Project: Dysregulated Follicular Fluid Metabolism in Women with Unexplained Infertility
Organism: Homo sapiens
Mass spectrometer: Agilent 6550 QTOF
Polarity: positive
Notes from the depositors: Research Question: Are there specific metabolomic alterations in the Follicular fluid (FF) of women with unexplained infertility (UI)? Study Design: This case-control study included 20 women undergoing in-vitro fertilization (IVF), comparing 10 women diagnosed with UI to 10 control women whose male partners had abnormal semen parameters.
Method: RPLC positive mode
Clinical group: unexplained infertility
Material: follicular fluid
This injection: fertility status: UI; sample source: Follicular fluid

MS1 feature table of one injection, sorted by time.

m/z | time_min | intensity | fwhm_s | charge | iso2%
350.215 | 4.61 | 1.3e3 | 37 | - | -
228.160 | 4.61 | 1.2e3 | 33 | - | -
362.210 | 4.61 | 9.2e2 | 32 | - | -
109.065 | 4.67 | 1.3e4 | 38 | - | -
347.159 | 4.67 | 9.9e3 | 45 | - | -
127.075 | 4.67 | 5.3e3 | 30 | - | -
318.226 | 4.67 | 3.0e3 | 26 | - | -
173.079 | 4.67 | 2.8e3 | 71 | - | -
237.106 | 4.67 | 2.1e3 | 17 | - | -
149.131 | 4.67 | 1.2e3 | 33 | - | -
323.149 | 4.67 | 1.1e3 | 30 | - | -
157.066 | 4.67 | 9.6e2 | 62 | - | -
368.716 | 4.67 | 8.3e2 | 105 | - | -
408.272 | 4.74 | 1.3e4 | 29 | 1 | -
446.236 | 4.74 | 1.1e4 | 20 | - | -
171.092 | 4.74 | 7.3e3 | 17 | - | -
151.075 | 4.74 | 5.8e3 | 99 | - | -
404.262 | 4.74 | 5.4e3 | 25 | - | -
327.193 | 4.74 | 4.7e3 | 29 | - | -
183.100 | 4.74 | 3.9e3 | 53 | - | -
125.059 | 4.74 | 3.5e3 | 85 | - | -
140.108 | 4.74 | 3.3e3 | 16 | - | -
385.197 | 4.74 | 3.3e3 | 25 | - | -
309.181 | 4.74 | 2.7e3 | 22 | - | -
335.164 | 4.74 | 1.9e3 | 17 | - | -
162.092 | 4.74 | 1.3e3 | 64 | - | -
168.138 | 4.74 | 1.1e3 | 35 | - | -
381.220 | 4.74 | 1.1e3 | 33 | - | -
301.117 | 4.80 | 1.2e4 | 24 | - | -
315.133 | 4.80 | 9.3e3 | 49 | - | -
163.074 | 4.80 | 9.2e3 | 49 | 1 | -
280.153 | 4.80 | 8.1e3 | 20 | - | -
145.065 | 4.80 | 4.7e3 | 90 | - | -
333.144 | 4.80 | 3.8e3 | 29 | - | -
363.162 | 4.80 | 3.7e3 | 17 | - | -
348.234 | 4.80 | 3.6e3 | 41 | - | -
266.139 | 4.80 | 2.1e3 | 17 | - | -
320.202 | 4.80 | 2.0e3 | 38 | - | -
123.044 | 4.80 | 1.9e3 | 76 | - | -
260.183 | 4.80 | 1.9e3 | 22 | - | -
297.168 | 4.80 | 1.8e3 | 35 | - | -
320.241 | 4.80 | 1.8e3 | 32 | - | -
341.181 | 4.80 | 1.8e3 | 32 | - | -
336.236 | 4.80 | 1.7e3 | 29 | - | -
373.236 | 4.80 | 1.3e3 | 16 | - | -
241.100 | 4.80 | 1.1e3 | 20 | - | -
266.173 | 4.80 | 9.8e2 | 26 | - | -
174.148 | 4.90 | 1.4e4 | 16 | - | -
273.129 | 4.90 | 1.3e4 | 20 | 1 | -
216.158 | 4.90 | 3.5e3 | 20 | - | -
144.137 | 4.90 | 3.3e3 | 21 | - | -
344.206 | 4.90 | 3.2e3 | 20 | - | -
219.111 | 4.90 | 2.8e3 | 12 | - | -
348.164 | 4.90 | 2.7e3 | 42 | - | -
265.141 | 4.90 | 2.5e3 | 54 | - | -
156.138 | 4.90 | 2.4e3 | 33 | - | -
252.161 | 4.90 | 1.8e3 | 33 | - | -
264.160 | 4.90 | 1.6e3 | 28 | - | -
197.153 | 4.95 | 1.5e4 | 21 | - | -
133.085 | 4.95 | 1.2e4 | 25 | - | -
328.231 | 4.95 | 1.2e4 | 10 | - | -
121.028 | 4.95 | 1.0e4 | 51 | - | -
365.228 | 4.95 | 7.8e3 | 46 | 1 | -
113.096 | 4.95 | 7.8e3 | 16 | - | -
223.095 | 4.95 | 7.4e3 | 28 | - | -
166.086 | 4.95 | 5.3e3 | 24 | - | -
332.204 | 4.95 | 5.2e3 | 24 | - | -
312.159 | 4.95 | 4.2e3 | 16 | - | -
321.169 | 4.95 | 3.4e3 | 33 | - | -
182.118 | 4.95 | 3.2e3 | 23 | - | -
260.220 | 4.95 | 2.7e3 | 15 | - | -
287.173 | 4.95 | 2.6e3 | 20 | - | -
313.213 | 4.95 | 2.4e3 | 21 | - | -
185.066 | 4.95 | 2.1e3 | 344 | - | -
188.162 | 4.95 | 1.8e3 | 16 | - | -
155.142 | 4.95 | 1.1e3 | 42 | - | -
268.153 | 5.01 | 9.3e3 | 62 | - | -
172.132 | 5.01 | 9.2e3 | 19 | - | -
151.147 | 5.01 | 8.8e3 | 24 | - | -
238.141 | 5.01 | 8.4e3 | 16 | - | -
142.122 | 5.01 | 5.0e3 | 21 | - | -
374.252 | 5.01 | 4.6e3 | 29 | - | -
230.174 | 5.01 | 3.7e3 | 33 | - | -
103.075 | 5.01 | 3.0e3 | 71 | - | -
269.135 | 5.01 | 2.7e3 | 107 | - | -
359.217 | 5.01 | 2.6e3 | 36 | - | -
333.202 | 5.01 | 2.5e3 | 28 | - | -
178.086 | 5.01 | 2.4e3 | 33 | - | -
331.225 | 5.01 | 2.1e3 | 40 | - | -
206.118 | 5.01 | 2.1e3 | 41 | - | -
116.106 | 5.01 | 2.0e3 | 32 | - | -
494.190 | 5.01 | 2.0e3 | 21 | - | -
316.137 | 5.01 | 1.9e3 | 45 | - | -
263.127 | 5.01 | 1.8e3 | 57 | - | -
120.084 | 5.01 | 1.8e3 | 74 | - | -
372.236 | 5.01 | 1.6e3 | 28 | - | -
139.038 | 5.01 | 1.4e3 | 51 | - | -
292.157 | 5.01 | 1.3e3 | 19 | - | -
212.163 | 5.01 | 1.2e3 | 38 | - | -
365.104 | 5.01 | 9.6e2 | 28 | - | -
180.138 | 5.07 | 1.1e4 | 16 | - | -
128.106 | 5.07 | 1.0e4 | 20 | - | -
287.145 | 5.07 | 6.9e3 | 27 | - | -
271.152 | 5.07 | 6.4e3 | 29 | - | -
155.106 | 5.07 | 5.9e3 | 48 | - | -
257.134 | 5.07 | 5.7e3 | 24 | - | -
139.074 | 5.07 | 5.1e3 | 52 | - | -
179.069 | 5.07 | 4.4e3 | 53 | - | -
393.221 | 5.07 | 4.1e3 | 16 | - | -
244.190 | 5.07 | 3.8e3 | 23 | - | -
249.147 | 5.07 | 3.2e3 | 36 | - | -
390.246 | 5.07 | 3.1e3 | 36 | - | -
233.116 | 5.07 | 3.1e3 | 63 | - | -
277.142 | 5.07 | 3.0e3 | 72 | - | -
196.137 | 5.07 | 3.0e3 | 35 | - | -
279.157 | 5.07 | 2.8e3 | 73 | - | -
392.262 | 5.07 | 2.8e3 | 45 | - | -
406.259 | 5.07 | 2.2e3 | 16 | - | -
351.176 | 5.07 | 1.4e3 | 41 | - | -
157.083 | 5.07 | 1.4e3 | 95 | - | -
353.193 | 5.07 | 1.3e3 | 53 | - | -
339.178 | 5.07 | 1.1e3 | 33 | - | -
273.167 | 5.16 | 1.1e4 | 16 | - | -
251.162 | 5.16 | 8.5e3 | 52 | - | -
258.169 | 5.16 | 7.2e3 | 26 | - | -
330.189 | 5.16 | 4.8e3 | 20 | - | -
229.144 | 5.16 | 4.7e3 | 23 | - | -
225.149 | 5.16 | 4.1e3 | 109 | - | -
203.142 | 5.16 | 3.9e3 | 32 | - | -
270.060 | 5.16 | 3.5e3 | 20 | - | -
374.216 | 5.16 | 3.2e3 | 16 | - | -
326.216 | 5.16 | 2.7e3 | 23 | - | -
319.096 | 5.16 | 2.5e3 | 23 | - | -
221.116 | 5.16 | 2.5e3 | 85 | - | -
358.220 | 5.16 | 2.3e3 | 20 | - | -
234.154 | 5.16 | 2.1e3 | 61 | - | -
307.188 | 5.16 | 1.6e3 | 44 | - | -
313.162 | 5.16 | 1.5e3 | 76 | - | -
289.215 | 5.16 | 1.3e3 | 24 | - | -
305.210 | 5.21 | 9.6e3 | 30 | 1 | -
516.329 | 5.21 | 8.8e3 | 15 | - | -
281.194 | 5.21 | 8.6e3 | 15 | - | -
137.096 | 5.21 | 8.1e3 | 68 | - | -
226.179 | 5.21 | 5.4e3 | 28 | - | -
191.105 | 5.21 | 5.3e3 | 76 | - | -
242.174 | 5.21 | 5.1e3 | 15 | - | -
314.221 | 5.21 | 3.7e3 | 23 | - | -
293.136 | 5.21 | 2.7e3 | 44 | - | -
290.267 | 5.21 | 2.5e3 | 16 | - | -
200.163 | 5.21 | 2.2e3 | 45 | - | -
150.111 | 5.21 | 2.2e3 | 140 | - | -
245.151 | 5.21 | 2.1e3 | 90 | - | -
349.236 | 5.21 | 1.9e3 | 29 | - | -
226.145 | 5.21 | 1.7e3 | 54 | - | -
325.200 | 5.21 | 1.7e3 | 16 | - | -
337.197 | 5.21 | 1.2e3 | 20 | - | -
213.124 | 5.21 | 1.2e3 | 34 | - | -
167.106 | 5.29 | 1.4e4 | 24 | 1 | -
265.121 | 5.29 | 1.3e4 | 19 | - | -
183.080 | 5.29 | 1.3e4 | 27 | 1 | -
255.171 | 5.29 | 1.1e4 | 38 | - | -
151.111 | 5.29 | 1.0e4 | 49 | - | -
333.150 | 5.29 | 9.2e3 | 15 | - | -
203.051 | 5.29 | 8.5e3 | 24 | - | -
259.165 | 5.29 | 8.0e3 | 12 | - | -
193.121 | 5.29 | 7.5e3 | 105 | - | -
149.059 | 5.29 | 7.2e3 | 33 | - | -
184.168 | 5.29 | 6.4e3 | 22 | - | -
205.121 | 5.29 | 5.9e3 | 45 | - | -
365.197 | 5.29 | 5.6e3 | 12 | - | -
207.136 | 5.29 | 3.8e3 | 52 | - | -
284.184 | 5.29 | 3.8e3 | 26 | - | -
199.143 | 5.29 | 3.3e3 | 15 | - | -
198.184 | 5.29 | 3.0e3 | 38 | - | -
210.149 | 5.29 | 2.0e3 | 76 | - | -
391.199 | 5.29 | 1.7e3 | 19 | - | -
323.185 | 5.29 | 1.4e3 | 52 | - | -
157.121 | 5.29 | 1.3e3 | 24 | - | -
367.203 | 5.29 | 1.3e3 | 27 | - | -
108.081 | 5.34 | 1.0e4 | 66 | - | -
172.205 | 5.34 | 7.9e3 | 14 | - | -
533.304 | 5.34 | 6.9e3 | 16 | - | -
130.065 | 5.34 | 6.4e3 | 42 | - | -
169.122 | 5.34 | 4.2e3 | 80 | - | -
168.138 | 5.34 | 3.7e3 | 22 | - | -
342.247 | 5.34 | 3.6e3 | 15 | - | -
239.159 | 5.34 | 3.4e3 | 23 | - | -
137.059 | 5.34 | 3.2e3 | 143 | - | -
719.274 | 5.34 | 3.1e3 | 18 | - | -
385.199 | 5.34 | 3.0e3 | 42 | - | -
536.209 | 5.34 | 2.9e3 | 37 | - | -
285.201 | 5.34 | 2.2e3 | 40 | - | -
169.158 | 5.34 | 2.2e3 | 24 | - | -
136.060 | 5.34 | 2.1e3 | 19 | - | -
380.241 | 5.34 | 2.0e3 | 29 | - | -
258.204 | 5.34 | 1.9e3 | 20 | - | -
101.096 | 5.34 | 1.9e3 | 63 | - | -
302.136 | 5.34 | 1.6e3 | 28 | - | -
477.250 | 5.34 | 1.5e3 | 14 | - | -
446.252 | 5.40 | 1.2e4 | 34 | 1 | -
